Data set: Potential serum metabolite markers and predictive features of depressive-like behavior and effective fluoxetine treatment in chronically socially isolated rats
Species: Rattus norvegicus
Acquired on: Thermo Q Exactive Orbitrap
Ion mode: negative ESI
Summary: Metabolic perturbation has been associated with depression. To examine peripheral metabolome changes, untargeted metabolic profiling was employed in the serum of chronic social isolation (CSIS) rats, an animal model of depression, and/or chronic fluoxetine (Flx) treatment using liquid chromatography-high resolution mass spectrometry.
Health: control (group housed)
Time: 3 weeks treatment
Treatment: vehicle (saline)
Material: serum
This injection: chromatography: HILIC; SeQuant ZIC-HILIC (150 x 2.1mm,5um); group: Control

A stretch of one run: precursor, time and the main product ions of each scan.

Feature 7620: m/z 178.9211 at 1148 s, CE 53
57.975[100]
80.069[70]
82.874[74]
91.051[82]
91.877[65]
114.009[82]

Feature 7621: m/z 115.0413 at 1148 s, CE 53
50.387[85]
60.501[85]
63.112[100]
82.097[95]
83.449[94]

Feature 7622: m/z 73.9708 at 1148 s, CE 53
50.491[80]
51.371[85]
52.074[96]
58.854[90]
60.511[94]
62.061[100]

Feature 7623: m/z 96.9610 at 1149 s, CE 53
74.089[11]
78.960[58]
79.958[27]
96.961[100]

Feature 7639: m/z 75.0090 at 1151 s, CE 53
68.957[8]
75.009[100]

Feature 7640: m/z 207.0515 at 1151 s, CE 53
57.372[71]
81.707[85]
82.216[94]
89.044[94]
104.819[89]
117.411[88]
120.671[86]
187.959[92]
199.205[100]

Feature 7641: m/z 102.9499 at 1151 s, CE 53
50.987[33]
52.001[42]
57.034[82]
59.014[100]

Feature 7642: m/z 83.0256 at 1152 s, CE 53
65.088[39]
74.433[47]
83.026[100]

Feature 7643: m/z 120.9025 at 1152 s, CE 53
51.152[83]
51.705[85]
52.945[100]
65.924[90]
84.849[99]
88.849[99]

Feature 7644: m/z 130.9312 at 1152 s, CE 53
58.909[50]
58.912[45]
74.932[51]
79.071[44]
79.992[56]
85.067[100]

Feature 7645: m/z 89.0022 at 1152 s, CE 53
71.014[100]
87.009[75]

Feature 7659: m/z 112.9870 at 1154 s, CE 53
50.752[7]
52.071[7]
53.518[7]
68.996[100]
73.945[8]
84.816[9]

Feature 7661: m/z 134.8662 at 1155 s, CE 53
63.996[8]
65.050[9]
89.025[12]
103.930[8]
110.029[7]
132.139[8]
134.867[100]

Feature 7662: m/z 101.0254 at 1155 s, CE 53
50.985[51]
52.943[55]
59.014[75]
101.026[100]

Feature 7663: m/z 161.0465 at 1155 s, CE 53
53.149[86]
59.014[100]
62.323[83]
63.838[84]
79.283[78]
82.775[81]
85.404[85]
93.431[90]
111.444[88]
159.027[91]

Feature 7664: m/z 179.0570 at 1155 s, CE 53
56.371[89]
66.326[80]
77.527[100]
80.487[85]
81.685[88]
82.219[89]
121.186[93]

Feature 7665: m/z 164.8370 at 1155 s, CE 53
50.341[75]
51.111[78]
51.606[79]
59.951[83]
60.312[93]
65.538[88]
121.369[100]

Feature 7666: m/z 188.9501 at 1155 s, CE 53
70.198[88]
96.069[81]
112.491[88]
137.290[94]
146.451[100]
154.565[86]

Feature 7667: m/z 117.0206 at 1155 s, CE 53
70.929[32]
71.050[42]
99.927[100]

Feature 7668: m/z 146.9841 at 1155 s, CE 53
51.419[4]
56.799[4]
58.597[4]
61.988[100]
66.606[4]
75.917[4]
78.341[4]
78.791[3]
89.025[5]
133.442[4]

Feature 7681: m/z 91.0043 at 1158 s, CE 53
50.255[100]

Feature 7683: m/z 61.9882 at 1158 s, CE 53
61.988[100]

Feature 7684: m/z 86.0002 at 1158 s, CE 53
52.688[38]
55.464[44]
70.168[42]
73.325[42]
83.965[51]
86.000[100]

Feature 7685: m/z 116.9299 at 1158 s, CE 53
68.943[28]
71.050[31]
73.030[81]
99.927[100]
116.930[90]

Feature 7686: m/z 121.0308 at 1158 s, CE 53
54.077[13]
60.976[15]
84.019[17]
108.023[18]
121.031[100]

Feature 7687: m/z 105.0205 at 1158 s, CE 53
57.246[61]
59.013[87]
81.986[79]
91.975[100]

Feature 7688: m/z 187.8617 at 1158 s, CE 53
59.559[64]
75.651[77]
82.408[74]
92.333[68]
97.396[91]
106.834[100]
159.879[88]
161.162[84]
179.029[96]

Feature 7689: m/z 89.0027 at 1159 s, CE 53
71.014[100]
87.009[57]

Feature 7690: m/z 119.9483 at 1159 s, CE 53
54.060[15]
56.696[17]
57.525[17]
58.509[16]
61.988[100]
96.630[17]
115.577[19]

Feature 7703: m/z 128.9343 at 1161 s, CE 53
58.569[34]
63.613[30]
77.760[40]
80.166[31]
84.944[100]
86.596[43]
102.599[42]
112.474[33]
112.542[34]
118.416[36]

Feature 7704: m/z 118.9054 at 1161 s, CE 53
51.703[98]
83.460[100]

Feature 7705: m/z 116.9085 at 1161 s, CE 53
71.050[34]
73.030[32]
91.112[22]
99.927[100]

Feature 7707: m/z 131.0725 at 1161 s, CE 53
50.616[55]
56.560[44]
77.252[50]
80.717[55]
85.066[96]
88.537[44]
91.162[53]
107.533[55]
107.554[57]
131.072[100]

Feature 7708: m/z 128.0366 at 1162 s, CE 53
53.135[37]
67.414[43]
68.180[42]
128.037[100]

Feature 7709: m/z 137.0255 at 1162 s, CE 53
52.907[24]
91.976[29]
93.036[100]

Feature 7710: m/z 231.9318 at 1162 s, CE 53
73.439[80]
76.833[79]
78.724[75]
80.780[78]
132.737[91]
169.788[91]
181.039[100]

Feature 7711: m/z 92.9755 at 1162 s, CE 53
50.141[94]
50.779[100]
55.908[95]

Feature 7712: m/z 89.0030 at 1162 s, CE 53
71.014[100]
87.009[73]

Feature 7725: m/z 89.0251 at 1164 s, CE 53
71.014[3]
87.009[2]
89.025[100]

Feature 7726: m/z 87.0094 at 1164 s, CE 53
54.783[18]
57.312[21]
58.806[21]
66.699[25]
66.930[21]
70.278[24]
74.726[22]
87.009[100]

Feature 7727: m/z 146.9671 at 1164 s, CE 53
61.988[100]
87.926[10]
89.025[6]
96.083[5]

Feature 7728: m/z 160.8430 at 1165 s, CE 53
59.014[32]
73.030[33]
147.922[18]
160.843[100]

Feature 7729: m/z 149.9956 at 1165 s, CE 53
51.119[62]
56.434[75]
68.093[79]
68.307[69]
78.172[84]
84.198[79]
95.956[81]
105.786[100]
111.110[74]

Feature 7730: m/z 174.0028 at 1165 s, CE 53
61.988[100]
81.537[7]
91.977[7]
105.023[6]

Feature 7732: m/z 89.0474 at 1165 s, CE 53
71.014[100]
87.009[55]

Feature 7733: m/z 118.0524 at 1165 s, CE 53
60.256[100]

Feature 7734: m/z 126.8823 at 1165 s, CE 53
50.044[22]
52.027[19]
80.985[25]
82.947[100]

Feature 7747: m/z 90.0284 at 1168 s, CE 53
61.927[5]
90.029[100]

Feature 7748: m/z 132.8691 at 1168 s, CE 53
55.917[11]
70.376[12]
77.686[11]
80.535[12]
95.906[13]
116.781[15]
132.869[100]

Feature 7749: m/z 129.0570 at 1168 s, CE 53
84.944[100]
116.023[46]
125.894[40]
129.057[61]

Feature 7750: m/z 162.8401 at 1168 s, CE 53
62.011[20]
72.019[23]
101.931[30]
162.840[100]
